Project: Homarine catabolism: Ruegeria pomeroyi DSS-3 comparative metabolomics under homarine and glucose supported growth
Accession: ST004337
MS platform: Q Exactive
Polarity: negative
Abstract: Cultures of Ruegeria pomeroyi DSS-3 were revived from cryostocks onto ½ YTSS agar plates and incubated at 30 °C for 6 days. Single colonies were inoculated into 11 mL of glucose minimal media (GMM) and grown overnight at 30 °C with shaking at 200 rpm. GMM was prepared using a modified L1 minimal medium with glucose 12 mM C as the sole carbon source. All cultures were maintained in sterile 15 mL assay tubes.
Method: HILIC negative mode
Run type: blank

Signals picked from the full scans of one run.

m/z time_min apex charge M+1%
96.008 21.22 1.3e5 - -
162.078 21.22 5.9e4 - -
217.073 21.22 4.9e4 - -
117.045 21.22 4.7e4 - -
243.100 21.22 4.2e4 - -
147.055 21.22 3.9e4 - -
143.070 21.22 3.0e4 - -
158.035 21.23 5.5e4 - -
142.040 21.23 5.5e4 - -
203.057 21.23 5.0e4 - -
121.059 21.23 4.0e4 - -
167.045 21.23 3.6e4 - -
147.019 21.23 3.6e4 - -
115.006 21.23 3.4e4 - -
123.038 21.23 3.3e4 - -
199.073 21.23 3.1e4 - -
92.013 21.23 3.0e4 - -
194.905 21.25 3.3e4 - -
221.154 21.25 3.2e4 - -
137.071 21.25 3.0e4 - -
213.088 21.27 4.6e4 - -
199.062 21.27 4.6e4 - -
93.044 21.27 4.3e4 - -
115.029 21.27 3.7e4 - -
122.024 21.27 3.0e4 - -
97.003 21.28 4.4e4 - -
99.055 21.28 4.0e4 - -
61.017 21.31 1.5e5 - -
103.039 21.33 3.2e4 - -
115.002 21.33 2.9e4 - -
158.071 21.35 3.6e4 - -
61.005 21.35 3.3e4 - -
165.019 21.37 3.7e4 - -
75.007 21.38 1.9e5 - -
160.909 21.38 9.0e4 - -
112.050 21.38 3.6e4 - -
61.027 21.38 3.3e4 - -
121.028 21.41 7.9e4 - -
158.908 21.45 8.4e4 - -
82.960 21.45 2.9e4 - -
